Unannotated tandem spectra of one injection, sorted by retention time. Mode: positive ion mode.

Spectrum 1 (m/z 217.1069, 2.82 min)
picco 77.036: 194
picco 98.972: 112
picco 105.029: 102
picco 112.047: 170
picco 129.983: 259
picco 131.083: 177
picco 135.080: 123
picco 137.053: 157
picco 142.078: 99
picco 155.071: 259
picco 156.108: 205
picco 171.089: 211
picco 172.049: 181
picco 173.080: 754
picco 174.093: 170
picco 175.206: 95
picco 178.009: 150
picco 189.088: 239
picco 191.109: 153
picco 198.041: 188
picco 199.059: 164
picco 200.066: 184
picco 201.093: 188
picco 201.105: 126
picco 217.108: 999

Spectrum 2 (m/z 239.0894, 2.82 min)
picco 99.051: 61
picco 113.096: 65
picco 141.052: 67
picco 151.076: 67
picco 151.159: 50
picco 169.047: 70
picco 172.015: 73
picco 177.028: 49
picco 179.102: 66
picco 181.076: 53
picco 191.063: 55
picco 191.109: 58
picco 202.086: 70
picco 205.073: 53
picco 207.099: 58
picco 220.135: 51
picco 221.072: 72
picco 223.166: 67
picco 230.104: 76
picco 233.988: 84
picco 236.029: 38
picco 239.090: 999

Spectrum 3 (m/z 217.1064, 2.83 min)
picco 101.062: 197
picco 111.043: 181
picco 125.989: 212
picco 128.021: 166
picco 128.984: 189
picco 129.975: 251
picco 129.989: 216
picco 133.931: 154
picco 135.910: 216
picco 138.052: 147
picco 147.983: 174
picco 152.073: 150
picco 158.968: 174
picco 159.078: 177
picco 170.052: 255
picco 173.082: 154
picco 174.069: 193
picco 177.124: 259
picco 183.104: 150
picco 185.031: 301
picco 187.097: 243
picco 189.083: 235
picco 193.059: 147
picco 199.062: 154
picco 199.084: 174
picco 201.091: 216
picco 217.106: 999

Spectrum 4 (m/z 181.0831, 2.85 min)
picco 108.955: 176
picco 118.963: 150
picco 120.031: 264
picco 131.051: 317
picco 137.065: 269
picco 137.123: 106
picco 137.144: 53
picco 139.969: 141
picco 140.073: 282
picco 141.064: 264
picco 141.957: 92
picco 150.062: 251
picco 159.973: 246
picco 162.069: 308
picco 166.022: 211
picco 171.060: 290
picco 173.081: 198
picco 181.082: 999

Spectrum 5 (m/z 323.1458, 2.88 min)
picco 99.047: 662
picco 113.058: 727
picco 137.058: 947
picco 151.110: 908
picco 163.056: 571
picco 165.098: 739
picco 167.070: 584
picco 181.049: 999
picco 190.963: 597
picco 198.018: 856
picco 199.059: 571
picco 211.102: 597
picco 214.895: 804
picco 235.121: 713
picco 245.072: 765
picco 259.091: 701
picco 268.080: 519
picco 272.103: 597
picco 278.183: 571
picco 279.073: 532
picco 281.232: 765
picco 290.088: 817
picco 302.104: 752
picco 305.129: 597
picco 313.064: 597
picco 321.133: 571
picco 321.158: 597
picco 321.247: 532

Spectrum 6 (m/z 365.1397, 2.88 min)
picco 117.089: 494
picco 129.040: 589
picco 140.097: 547
picco 142.999: 599
picco 167.071: 873
picco 168.078: 683
picco 179.062: 631
picco 198.069: 494
picco 216.067: 768
picco 218.128: 526
picco 227.122: 694
picco 231.129: 673
picco 236.136: 568
picco 248.979: 526
picco 251.119: 589
picco 253.122: 747
picco 277.069: 610
picco 279.080: 515
picco 281.179: 683
picco 299.085: 536
picco 313.110: 694
picco 315.106: 568
picco 315.230: 515
picco 319.128: 662
picco 334.650: 725
picco 346.235: 694
picco 363.115: 704
picco 365.134: 999

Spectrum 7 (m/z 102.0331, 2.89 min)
picco 79.017: 809
picco 82.019: 66
picco 82.075: 37
picco 84.960: 69
picco 88.023: 999
picco 91.026: 211
picco 91.064: 31
picco 91.113: 31
picco 92.866: 33
picco 97.027: 335
picco 99.081: 41
picco 100.032: 152

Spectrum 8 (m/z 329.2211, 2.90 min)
picco 97.029: 464
picco 99.041: 661
picco 115.047: 495
picco 123.123: 472
picco 125.088: 543
picco 137.062: 668
picco 149.064: 464
picco 151.082: 440
picco 154.105: 472
picco 166.092: 999
picco 175.081: 456
picco 175.119: 456
picco 195.054: 724
picco 201.015: 495
picco 209.091: 472
picco 209.122: 810
picco 213.113: 448
picco 232.071: 480
picco 250.152: 676
picco 251.069: 480
picco 277.072: 488
picco 287.201: 440
picco 287.248: 503
picco 293.116: 511
picco 299.072: 503
picco 302.053: 535
picco 302.094: 480
picco 311.134: 503

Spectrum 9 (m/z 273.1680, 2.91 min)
picco 107.066: 275
picco 115.037: 321
picco 151.039: 245
picco 160.076: 377
picco 162.071: 250
picco 173.039: 377
picco 177.060: 265
picco 181.049: 285
picco 192.949: 240
picco 201.063: 209
picco 208.120: 265
picco 214.919: 214
picco 215.079: 367
picco 219.027: 336
picco 219.038: 408
picco 219.064: 347
picco 219.211: 209
picco 231.083: 331
picco 236.996: 184
picco 238.128: 173
picco 250.032: 235
picco 251.024: 250
picco 254.184: 377
picco 255.115: 270
picco 255.152: 194
picco 262.047: 199
picco 263.085: 255
picco 273.169: 999

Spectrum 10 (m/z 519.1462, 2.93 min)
picco 150.966: 225
picco 179.094: 197
picco 219.105: 186
picco 249.111: 182
picco 263.127: 170
picco 267.155: 376
picco 277.144: 178
picco 279.137: 194
picco 284.177: 186
picco 293.174: 170
picco 313.085: 240
picco 327.135: 194
picco 339.037: 178
picco 348.977: 186
picco 387.416: 213
picco 409.139: 201
picco 418.088: 252
picco 433.669: 194
picco 467.059: 190
picco 478.047: 178
picco 489.496: 232
picco 498.501: 217
picco 499.020: 197
picco 503.265: 182
picco 507.135: 186
picco 507.502: 368
picco 510.007: 228
picco 519.148: 999

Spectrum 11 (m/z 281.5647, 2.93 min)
picco 97.023: 243
picco 110.973: 168
picco 134.962: 212
picco 137.095: 212
picco 139.074: 247
picco 165.057: 231
picco 165.134: 184
picco 167.019: 251
picco 171.001: 215
picco 173.094: 270
picco 178.100: 290
picco 181.048: 999
picco 181.087: 227
picco 182.055: 266
picco 187.114: 200
picco 209.074: 239
picco 219.026: 188
picco 223.092: 192
picco 225.111: 188
picco 231.111: 223
picco 235.082: 239
picco 237.030: 196
picco 240.134: 247
picco 247.139: 227
picco 263.085: 255
picco 265.138: 204
picco 270.053: 478
picco 279.064: 447

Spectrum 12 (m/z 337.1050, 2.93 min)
picco 98.974: 256
picco 109.063: 189
picco 131.049: 260
picco 135.117: 193
picco 155.077: 185
picco 165.054: 260
picco 169.080: 201
picco 181.052: 283
picco 184.063: 303
picco 187.084: 252
picco 193.079: 197
picco 201.012: 220
picco 211.047: 275
picco 226.130: 193
picco 229.016: 248
picco 267.158: 197
picco 272.126: 173
picco 278.014: 181
picco 278.094: 220
picco 286.069: 173
picco 291.154: 244
picco 305.101: 248
picco 314.100: 212
picco 317.158: 173
picco 318.176: 240
picco 327.102: 193
picco 335.187: 315
picco 337.104: 999

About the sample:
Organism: Homo sapiens
Instrument: maXis
Sample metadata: method: maXis Impact, ESI positive; material: phone surface swab; extract: ethanol-water (1:1); time: 4 months after first collection (Time2)
Data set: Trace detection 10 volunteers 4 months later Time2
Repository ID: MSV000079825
